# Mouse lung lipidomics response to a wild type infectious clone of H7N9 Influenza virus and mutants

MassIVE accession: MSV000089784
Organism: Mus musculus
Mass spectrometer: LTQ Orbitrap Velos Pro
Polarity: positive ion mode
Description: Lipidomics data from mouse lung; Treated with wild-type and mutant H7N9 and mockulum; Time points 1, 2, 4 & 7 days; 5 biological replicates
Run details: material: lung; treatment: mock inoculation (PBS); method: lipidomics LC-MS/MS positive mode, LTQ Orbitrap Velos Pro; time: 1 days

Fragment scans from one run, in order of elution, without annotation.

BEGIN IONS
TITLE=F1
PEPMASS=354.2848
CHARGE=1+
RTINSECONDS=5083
103.0533 100
175.1001 70
336.3499 6
337.2441 32
END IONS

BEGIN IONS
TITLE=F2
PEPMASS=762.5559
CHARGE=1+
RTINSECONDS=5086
100.1122 92
124.9998 5
184.0732 100
495.2657 24
551.3285 14
END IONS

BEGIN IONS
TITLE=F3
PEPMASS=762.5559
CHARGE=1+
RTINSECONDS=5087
183.9743 16
607.3821 9
663.4755 100
744.7124 7
END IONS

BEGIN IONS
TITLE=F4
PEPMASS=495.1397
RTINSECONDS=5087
259.0649 100
383.1406 9
439.2031 28
END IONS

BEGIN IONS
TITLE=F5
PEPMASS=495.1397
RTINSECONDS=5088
258.9885 100
435.2904 4
439.1824 30
476.3569 5
477.4569 11
END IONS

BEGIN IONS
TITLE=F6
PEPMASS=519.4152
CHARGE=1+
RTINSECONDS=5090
255.0533 7
313.1575 12
387.2291 8
420.3306 7
431.4172 11
445.1847 25
457.3867 7
459.2852 35
460.4997 7
461.3348 15
483.5336 12
501.3564 100
502.2922 23
503.2204 8
END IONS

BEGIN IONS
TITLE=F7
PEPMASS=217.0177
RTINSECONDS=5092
111.0958 9
115.0114 8
147.0888 19
155.0656 65
155.8610 11
157.0713 100
158.0078 25
159.0137 18
161.1519 11
173.0650 94
175.1668 25
175.9606 54
199.0434 93
199.9562 34
END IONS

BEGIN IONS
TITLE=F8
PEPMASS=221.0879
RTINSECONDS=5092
102.9525 1
104.9681 3
116.9681 2
118.9837 33
132.9994 2
160.9265 2
161.0306 30
179.0412 8
221.0879 100
END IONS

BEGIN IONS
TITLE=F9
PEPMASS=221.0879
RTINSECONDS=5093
123.1433 7
125.0482 5
137.0177 8
151.1462 7
161.0701 41
163.0791 13
165.0659 26
175.0807 11
177.1264 7
179.0876 24
185.0817 9
193.2001 10
203.1493 100
204.0393 10
END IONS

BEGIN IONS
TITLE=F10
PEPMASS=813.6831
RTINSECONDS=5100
183.9894 100
628.6332 12
753.9139 5
755.9175 4
795.6512 38
796.6659 5
END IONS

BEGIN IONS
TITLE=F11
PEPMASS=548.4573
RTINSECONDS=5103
418.3013 12
448.3293 11
449.4210 25
474.4104 11
475.4470 11
488.3650 24
489.4651 10
490.4014 15
491.2871 14
493.3566 9
512.6871 9
513.3871 11
530.5359 100
531.4594 41
END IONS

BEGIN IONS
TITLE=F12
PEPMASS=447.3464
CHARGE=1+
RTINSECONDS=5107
85.0384 16
99.0872 15
141.0348 66
148.9264 4
289.0458 100
307.1247 29
END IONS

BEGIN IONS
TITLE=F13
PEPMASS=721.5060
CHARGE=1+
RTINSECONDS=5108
100.1121 11
132.9367 5
180.0494 4
181.0848 6
184.0729 100
185.0766 11
286.2497 4
346.4114 5
363.3444 5
499.0579 4
508.7671 5
604.4570 6
647.8785 6
651.5869 5
END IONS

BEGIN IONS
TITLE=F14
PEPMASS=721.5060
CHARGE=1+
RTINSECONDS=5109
184.0722 26
475.2536 11
477.4022 13
503.4960 13
517.3934 12
533.4249 20
591.4119 16
623.5800 13
647.4197 18
661.4767 70
663.5203 20
702.9603 25
703.6436 100
704.6198 25
END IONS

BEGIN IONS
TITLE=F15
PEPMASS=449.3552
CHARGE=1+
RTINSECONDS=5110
85.0642 26
141.0747 65
142.0905 53
143.0977 13
289.1159 37
290.1578 88
291.1566 100
307.1573 18
308.2127 24
309.2393 31
389.2449 24
391.3490 10
431.3613 67
432.4424 9
END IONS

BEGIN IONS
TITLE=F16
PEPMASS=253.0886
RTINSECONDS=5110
100.1121 7
108.9265 89
109.1012 4
116.9680 10
123.0806 5
126.9370 17
132.9628 25
150.9735 6
168.9839 100
195.0357 9
195.1007 5
211.0306 15
END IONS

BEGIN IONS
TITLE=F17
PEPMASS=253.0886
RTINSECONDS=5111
59.0853 9
123.0989 6
168.9728 8
177.1194 4
193.0792 13
195.1057 21
197.0761 6
207.1061 5
210.9966 100
217.1563 6
235.1187 53
236.0548 5
END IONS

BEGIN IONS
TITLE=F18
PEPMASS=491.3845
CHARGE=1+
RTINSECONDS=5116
391.1971 6
392.3129 9
403.2867 14
417.3357 9
431.3773 36
433.3685 20
435.2671 23
446.3286 7
447.3301 6
449.3409 6
455.3440 17
473.4079 100
474.3110 16
482.8803 18
END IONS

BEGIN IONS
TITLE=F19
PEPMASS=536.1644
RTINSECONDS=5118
100.1123 6
149.0448 48
167.0553 11
221.0841 13
223.0633 10
281.0511 82
299.0617 100
341.0177 11
344.9760 15
359.0279 15
415.0364 57
417.8569 11
476.8698 22
503.1073 8
END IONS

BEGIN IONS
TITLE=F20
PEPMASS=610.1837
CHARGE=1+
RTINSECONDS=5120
149.0448 19
167.0552 4
221.0840 29
239.0946 14
266.9990 5
281.0511 16
283.2634 11
285.0095 34
299.0615 19
344.9768 5
355.0696 100
400.9843 12
415.0370 9
418.9951 8
END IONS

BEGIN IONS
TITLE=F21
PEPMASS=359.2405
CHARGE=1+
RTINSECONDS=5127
100.0777 11
137.0763 17
197.0588 16
211.0497 17
243.1165 10
255.1754 17
271.1653 10
285.2047 16
299.0908 25
313.3146 13
315.2584 9
317.2215 30
341.2129 100
342.1819 42
END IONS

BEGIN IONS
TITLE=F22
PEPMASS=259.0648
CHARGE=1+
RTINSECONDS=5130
147.0669 17
157.0184 49
163.1839 13
169.1459 11
175.0833 10
185.1544 11
199.1603 32
200.0922 14
201.0694 19
203.1603 11
217.0207 84
223.2020 18
241.1619 100
242.0266 35
END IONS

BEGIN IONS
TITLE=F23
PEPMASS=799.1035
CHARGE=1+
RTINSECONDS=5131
183.9620 21
429.1437 16
605.1586 17
657.6255 13
667.5320 8
681.6025 9
739.5594 100
740.6461 32
741.6835 10
754.6189 8
755.5559 11
763.7903 11
780.6426 49
781.6757 64
END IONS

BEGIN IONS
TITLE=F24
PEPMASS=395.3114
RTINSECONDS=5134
109.0973 12
123.0884 9
125.1344 6
151.1321 15
193.1114 6
223.1908 7
263.2137 8
307.2054 9
335.2655 29
337.2264 6
349.3216 7
359.2845 15
377.2978 100
378.2029 15
END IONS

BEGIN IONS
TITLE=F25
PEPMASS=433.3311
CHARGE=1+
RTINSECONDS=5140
85.0714 35
99.0875 15
127.0374 58
141.0323 62
148.9446 18
210.9418 9
275.0536 97
289.0634 100
293.0987 33
307.1357 25
318.8880 8
320.8800 59
322.8768 49
415.3326 23
END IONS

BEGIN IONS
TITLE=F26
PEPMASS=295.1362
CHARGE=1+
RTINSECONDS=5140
123.0608 9
137.0878 7
149.1367 8
177.1398 7
179.1952 8
207.0698 5
221.1554 8
235.1165 12
237.0236 100
259.2142 14
267.1142 5
277.1649 86
278.1419 6
END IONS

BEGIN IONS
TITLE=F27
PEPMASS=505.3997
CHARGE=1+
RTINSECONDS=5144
283.1699 12
323.2797 6
335.3095 7
403.2429 6
417.2838 13
429.3103 6
431.3082 16
445.3805 21
446.7614 25
473.3850 8
486.4464 6
487.3703 100
488.3326 16
496.9330 9
END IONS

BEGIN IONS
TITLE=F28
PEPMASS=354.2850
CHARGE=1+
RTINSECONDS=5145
103.0782 100
175.0899 69
336.4056 7
337.2057 31
END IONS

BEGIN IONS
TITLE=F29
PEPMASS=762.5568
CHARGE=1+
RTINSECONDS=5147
100.1122 99
124.9999 5
184.0732 100
495.2654 23
551.3276 14
END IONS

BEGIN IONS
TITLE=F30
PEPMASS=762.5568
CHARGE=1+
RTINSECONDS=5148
183.9990 19
607.4839 7
663.4548 100
744.4977 8
745.7035 5
END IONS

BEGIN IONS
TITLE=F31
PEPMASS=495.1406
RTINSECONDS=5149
259.0650 100
383.1408 10
439.2033 24
END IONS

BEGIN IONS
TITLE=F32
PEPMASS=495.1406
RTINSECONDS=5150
258.9966 100
435.2986 5
439.1883 25
476.3252 4
477.4272 10
END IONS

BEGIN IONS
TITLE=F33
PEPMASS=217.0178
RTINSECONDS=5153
115.1473 15
135.1101 25
143.0758 12
147.0858 13
155.0309 44
155.9545 9
157.1087 91
158.0593 27
173.1150 56
175.0539 36
175.9809 58
185.2161 10
189.1296 30
199.1005 100
END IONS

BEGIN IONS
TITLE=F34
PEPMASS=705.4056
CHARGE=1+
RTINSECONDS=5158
181.0841 5
184.0731 41
197.0783 6
211.0965 4
253.1421 4
255.1205 5
259.0647 100
313.1673 4
453.2184 11
469.3288 24
579.3615 14
END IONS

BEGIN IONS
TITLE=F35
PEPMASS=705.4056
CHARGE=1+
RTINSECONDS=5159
184.1181 6
259.0401 63
461.3027 5
469.3701 100
575.4689 4
579.4048 16
617.4685 6
645.5704 14
647.5510 8
686.6868 5
687.6385 27
END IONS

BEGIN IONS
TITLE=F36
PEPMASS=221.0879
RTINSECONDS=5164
102.9525 2
104.9681 5
116.9681 4
118.9837 44
132.9993 3
161.0306 36
179.0412 11
221.0878 100
END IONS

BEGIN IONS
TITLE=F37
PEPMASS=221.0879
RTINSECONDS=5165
119.0850 8
123.0478 8
135.1454 6
145.1924 6
147.1876 11
149.1574 12
161.0315 36
162.0377 7
165.0720 10
179.2135 24
179.9439 7
193.1206 9
203.1221 100
204.0828 8
END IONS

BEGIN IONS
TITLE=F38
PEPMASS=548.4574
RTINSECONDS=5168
305.2008 12
306.2339 12
417.3579 14
418.3755 18
448.4045 20
449.4243 42
461.4015 12
475.4981 25
488.3415 31
490.2885 17
491.1882 12
513.2241 18
530.4715 100
531.4351 36
END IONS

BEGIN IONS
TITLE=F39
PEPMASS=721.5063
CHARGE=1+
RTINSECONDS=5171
183.9932 33
295.1148 14
559.3932 15
591.4368 45
597.6036 15
619.7378 14
623.6752 16
661.4795 70
663.5195 34
664.5161 16
685.6421 15
702.8638 16
703.5740 100
704.5009 48
END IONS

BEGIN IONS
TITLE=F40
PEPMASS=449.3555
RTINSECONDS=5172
85.0419 25
99.1314 22
141.0662 71
142.0546 52
143.0940 13
289.1412 40
290.1268 85
291.0993 100
307.1868 12
308.2065 27
309.1949 32
389.1801 23
431.3041 81
432.6691 13
END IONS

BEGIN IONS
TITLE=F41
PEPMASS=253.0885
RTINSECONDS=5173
122.9788 5
169.0761 8
179.1131 5
192.9600 16
195.0078 21
207.1969 5
210.9947 100
217.1376 14
235.1389 47
END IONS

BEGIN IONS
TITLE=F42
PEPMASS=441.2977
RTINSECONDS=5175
237.1089 19
253.0503 21
255.0633 17
269.1969 36
283.1993 32
309.1566 21
311.2119 39
315.1250 27
353.2660 25
367.2632 25
381.1871 56
383.2750 28
423.3334 100
424.3250 51
END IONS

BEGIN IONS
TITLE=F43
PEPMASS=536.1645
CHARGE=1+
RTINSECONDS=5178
147.0656 6
149.0448 62
167.0553 12
221.0842 12
223.0635 9
281.0512 79
299.0618 100
326.9655 6
341.0181 9
344.9762 26
359.0286 16
415.0367 41
417.8568 15
476.8705 12
END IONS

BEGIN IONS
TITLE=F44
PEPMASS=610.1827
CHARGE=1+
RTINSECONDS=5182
149.0447 18
167.0552 4
221.0840 29
239.0945 13
266.9994 5
281.0510 16
283.2630 10
285.0095 32
299.0616 20
344.9749 4
355.0696 100
400.9843 12
415.0363 9
418.9952 7
END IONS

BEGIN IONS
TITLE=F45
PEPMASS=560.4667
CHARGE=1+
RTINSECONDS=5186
349.2450 7
428.2722 7
461.3426 41
472.3230 12
475.3466 7
486.3217 8
500.2721 19
502.1922 21
503.4269 8
515.4248 7
525.3815 12
542.4264 71
543.4019 42
560.4593 100
END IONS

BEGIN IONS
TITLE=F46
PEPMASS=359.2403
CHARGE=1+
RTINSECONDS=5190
113.1261 3
123.0834 3
137.1121 3
197.0564 6
255.1933 8
271.1988 6
297.2034 5
299.1930 11
301.3380 3
313.2166 5
317.0162 5
341.1999 37
342.2006 13
359.2433 100
END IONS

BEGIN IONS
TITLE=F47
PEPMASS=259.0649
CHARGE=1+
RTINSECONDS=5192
154.0652 9
156.9472 14
159.2087 8
169.1394 12
171.1330 8
175.1152 18
199.1913 23
215.1002 10
215.9597 9
216.9814 60
231.1949 8
240.2042 9
241.1313 100
242.1653 45
END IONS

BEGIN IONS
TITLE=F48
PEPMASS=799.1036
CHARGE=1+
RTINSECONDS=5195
183.9948 14
429.1650 14
525.7269 12
605.0797 15
710.9204 14
738.8372 26
739.5908 86
740.6493 37
741.7296 19
755.6703 28
756.4340 18
780.8038 88
781.7260 100
782.6763 16
END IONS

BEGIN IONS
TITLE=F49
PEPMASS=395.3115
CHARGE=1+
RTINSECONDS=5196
108.9944 7
123.1365 10
137.0027 9
151.0963 12
165.1219 7
193.1268 8
233.2237 7
307.1623 12
335.2156 21
337.2200 10
349.3210 7
359.3503 18
377.3405 100
378.2489 19
END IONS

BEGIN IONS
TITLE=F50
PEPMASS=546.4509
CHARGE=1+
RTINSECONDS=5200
447.3259 100
486.4745 5
511.3304 4
528.4124 18
529.3591 26
END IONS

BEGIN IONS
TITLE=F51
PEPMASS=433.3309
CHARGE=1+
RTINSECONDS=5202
85.0985 33
99.1151 18
127.0234 59
141.0241 64
148.9909 19
275.0434 100
289.0951 99
293.1130 27
307.2064 25
318.8966 9
320.9003 58
322.8878 52
415.2985 21
416.2754 7
END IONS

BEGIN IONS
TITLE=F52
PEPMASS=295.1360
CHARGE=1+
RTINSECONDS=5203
123.0995 7
149.1287 6
177.1643 5
179.0253 4
207.0946 6
235.0258 17
237.0534 100
249.2359 7
253.2548 8
259.1350 6
263.2157 5
277.1703 71
278.0934 6
END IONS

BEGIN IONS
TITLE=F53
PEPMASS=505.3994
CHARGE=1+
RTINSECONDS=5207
343.1586 6
379.3282 6
417.3002 12
443.3300 14
445.3752 22
447.1611 24
459.4969 6
460.2698 6
469.4598 10
486.4354 8
487.4192 100
488.4135 21
489.1549 6
496.9645 10
END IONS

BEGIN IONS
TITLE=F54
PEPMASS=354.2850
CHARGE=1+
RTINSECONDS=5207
103.0391 100
175.0310 68
336.3499 6
337.1726 31
END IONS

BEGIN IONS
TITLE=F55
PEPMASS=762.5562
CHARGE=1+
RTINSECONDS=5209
100.1122 89
124.9999 4
184.0732 100
495.2657 22
551.3278 13
END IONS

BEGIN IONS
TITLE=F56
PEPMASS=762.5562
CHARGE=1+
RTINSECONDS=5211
183.9950 23
607.5090 7
663.4967 100
744.6927 7
END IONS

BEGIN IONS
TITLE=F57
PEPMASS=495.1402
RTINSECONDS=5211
259.0648 100
383.1404 8
439.2029 22
END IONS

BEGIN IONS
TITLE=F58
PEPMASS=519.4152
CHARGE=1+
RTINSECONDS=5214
151.1836 7
195.0398 9
371.3028 8
387.3044 13
431.5024 8
445.3874 12
457.4234 10
459.4064 31
461.3879 18
483.3793 7
501.4278 100
502.3755 21
503.2106 7
511.1909 10
END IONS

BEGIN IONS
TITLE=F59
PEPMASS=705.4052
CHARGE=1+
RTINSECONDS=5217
100.1129 6
123.0425 5
181.0838 6
184.0732 37
255.1214 5
259.0648 100
453.2209 9
469.3291 22
579.3594 11
END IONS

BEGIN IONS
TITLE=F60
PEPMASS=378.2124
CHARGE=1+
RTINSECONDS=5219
97.0325 16
113.0583 16
115.0561 12
123.0656 14
248.1685 12
290.1611 11
318.1740 25
319.1508 25
320.1796 15
336.1628 13
343.2419 14
359.2552 24
360.2447 100
361.1548 94
END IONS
